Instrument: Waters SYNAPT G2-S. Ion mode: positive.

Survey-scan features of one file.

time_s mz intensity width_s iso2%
448 97.985 2.2e2 7 -
448 902.366 4.6e2 13 -
449 188.159 5.0e2 8 -
449 986.385 5.9e2 4 -
449 118.080 3.9e2 5 -
450 177.122 3.2e2 2 -
450 149.018 2.7e2 9 -
452 158.185 6.5e2 8 -
452 219.052 4.5e2 38 -
452 161.090 5.1e2 12 -
454 122.054 2.3e2 5 -
454 986.395 5.2e2 14 -
455 280.095 3.7e2 18 -
455 241.104 2.0e2 8 -
458 117.084 4.8e2 15 -
458 163.033 1.7e2 11 -
461 89.933 2.5e2 16 -
464 291.112 6.4e2 15 -
464 227.123 4.8e2 21 -
464 127.069 3.9e2 13 -
464 101.053 3.4e2 9 -
464 83.043 3.0e2 13 -
464 225.107 2.7e2 26 -
466 199.090 5.1e2 24 -
466 285.131 3.7e2 20 -
466 213.165 2.8e2 9 -
468 104.063 6.1e2 11 -
468 114.959 2.9e2 19 -
468 118.026 2.3e2 13 -
472 92.960 3.5e2 17 -
472 216.125 3.4e2 23 -
472 195.909 3.3e2 15 -
472 140.063 2.6e2 33 -
476 167.101 4.6e2 16 -
476 144.075 2.7e2 17 -
476 99.506 3.3e2 19 -
478 140.990 3.9e2 14 -
478 195.117 3.3e2 7 -
478 219.135 5.8e2 10 -
478 284.057 4.7e2 3 -
478 209.046 4.4e2 3 -
478 124.080 2.1e2 13 -
479 125.090 6.7e2 3 -
479 133.058 2.8e2 14 -
479 158.186 2.7e2 11 -
479 339.144 2.6e2 13 -
479 172.127 2.2e2 7 -
480 127.027 4.9e2 10 -
480 130.960 4.5e2 30 -
480 199.176 4.3e2 13 -
480 179.101 3.7e2 12 -
480 207.096 3.2e2 12 -
480 245.030 3.0e2 7 -
480 355.118 2.8e2 14 -
480 157.997 2.2e2 22 -
480 135.074 2.0e2 17 -
483 145.030 2.9e2 25 -
484 191.937 3.8e2 29 -
485 258.148 5.2e2 10 -
486 269.134 5.9e2 8 -
486 170.092 4.1e2 34 -
486 142.959 3.2e2 7 -
486 246.862 2.0e2 13 -
487 273.109 6.7e2 7 -
487 177.050 4.1e2 9 -
487 199.090 3.9e2 12 -
487 131.997 2.7e2 5 -
487 209.113 2.7e2 13 -
487 251.122 2.1e2 5 -
488 241.065 6.4e2 5 -
488 271.115 5.9e2 11 -
488 199.036 3.8e2 7 -
488 216.126 3.0e2 9 -
489 182.957 5.8e2 26 -
489 174.079 2.3e2 12 -
490 944.374 3.9e2 17 -
490 118.080 3.4e2 28 -
491 118.021 3.3e2 12 -
491 138.038 5.9e2 7 -
491 274.171 4.1e2 12 -
493 347.184 5.6e2 7 -
493 393.186 5.4e2 8 -
493 159.111 3.3e2 3 -
493 153.086 3.3e2 9 -
493 115.973 2.5e2 11 -
494 117.085 5.3e2 7 -
494 161.007 4.5e2 14 -
494 345.191 3.1e2 17 -
494 102.947 2.2e2 13 -
494 223.129 2.1e2 7 -
497 146.975 3.9e2 18 -
497 191.937 2.9e2 8 -
497 131.924 2.8e2 11 -
497 92.959 2.6e2 11 -
497 170.092 1.8e2 7 -
498 200.141 4.8e2 34 -
498 154.977 3.3e2 10 -
498 119.079 3.2e2 13 -
499 269.100 4.2e2 7 -
499 162.087 4.1e2 11 -
499 140.990 3.5e2 43 -
500 194.113 5.9e2 9 -
500 118.025 3.6e2 10 -
500 124.959 2.8e2 25 -
502 190.929 5.1e2 15 -
502 112.950 4.0e2 41 -
502 143.953 3.5e2 18 -
502 273.107 2.7e2 16 -
505 138.966 2.5e2 25 -
507 97.984 3.3e2 10 -
509 109.095 3.6e2 11 -
509 137.957 3.2e2 16 -
511 94.959 4.8e2 13 -
511 171.097 3.4e2 17 -
511 413.271 3.1e2 15 -
511 269.133 2.6e2 11 -
511 114.085 2.5e2 14 -
511 105.063 2.5e2 11 -
511 118.020 5.5e2 13 -
511 217.079 3.7e2 12 -
511 191.102 3.2e2 9 -
511 121.058 3.0e2 5 -
511 179.083 2.9e2 11 -
513 163.070 6.5e2 10 -
513 249.107 3.4e2 6 -
513 119.079 3.3e2 19 -
513 293.171 2.4e2 16 -
513 207.097 1.9e2 11 -
513 219.052 3.9e2 14 -
513 114.963 3.4e2 21 -
513 131.079 2.0e2 20 -
515 183.039 4.9e2 6 -
515 124.080 4.6e2 6 -
515 115.957 4.4e2 11 -
515 193.119 2.8e2 11 -
515 199.127 6.3e2 9 -
515 239.125 3.9e2 8 -
515 277.140 2.7e2 22 -
515 287.184 2.5e2 9 -
517 179.061 6.7e2 9 -
517 284.236 5.2e2 11 -
517 199.145 1.5e2 17 -
518 256.968 6.3e2 9 -
518 161.056 5.0e2 6 -
518 280.095 3.9e2 17 -
518 265.141 3.5e2 11 -
518 137.090 3.2e2 20 -
518 293.113 2.3e2 9 -
522 413.274 3.2e2 17 -
523 222.144 4.1e2 3 -
523 174.123 3.5e2 25 -
523 140.063 3.3e2 11 -
523 185.111 3.0e2 3 -
523 151.106 2.7e2 12 -
524 127.026 5.8e2 34 -
524 200.141 5.0e2 46 -
524 135.074 3.2e2 21 -
524 161.073 4.9e2 31 -
524 138.034 3.4e2 6 -
524 101.958 2.2e2 23 -
524 163.107 1.7e2 11 -
525 195.908 3.8e2 9 -
525 137.959 3.3e2 11 -
525 97.985 2.8e2 17 -
526 151.052 5.9e2 19 -
526 174.008 5.2e2 15 -
526 91.047 4.0e2 9 -
526 179.084 3.8e2 17 -
527 329.157 5.2e2 8 -
527 142.959 2.8e2 10 -
528 235.043 6.2e2 19 -
528 293.197 6.0e2 6 -
528 329.161 5.2e2 13 -
528 133.096 4.7e2 17 -
529 281.051 5.6e2 28 -
529 91.014 5.6e2 26 -
529 253.140 2.0e2 10 -
530 235.129 4.6e2 22 -
530 209.112 3.5e2 13 -
530 944.381 2.9e2 14 -
530 112.948 2.2e2 8 -
530 190.930 2.2e2 11 -
531 126.965 4.5e2 34 -
531 357.174 3.7e2 32 -
531 218.154 2.0e2 8 -
532 199.176 4.5e2 50 -
532 140.987 3.2e2 12 -
532 366.144 3.0e2 8 -
532 329.195 2.3e2 4 -
534 87.998 3.9e2 8 -
535 252.024 6.4e2 8 -
535 201.109 3.6e2 3 -
535 364.155 2.7e2 5 -
535 117.953 2.4e2 22 -
536 191.101 4.4e2 11 -
536 249.145 4.1e2 4 -
536 193.118 3.2e2 9 -
536 276.197 3.0e2 4 -
536 121.041 2.4e2 8 -
536 177.108 2.4e2 8 -
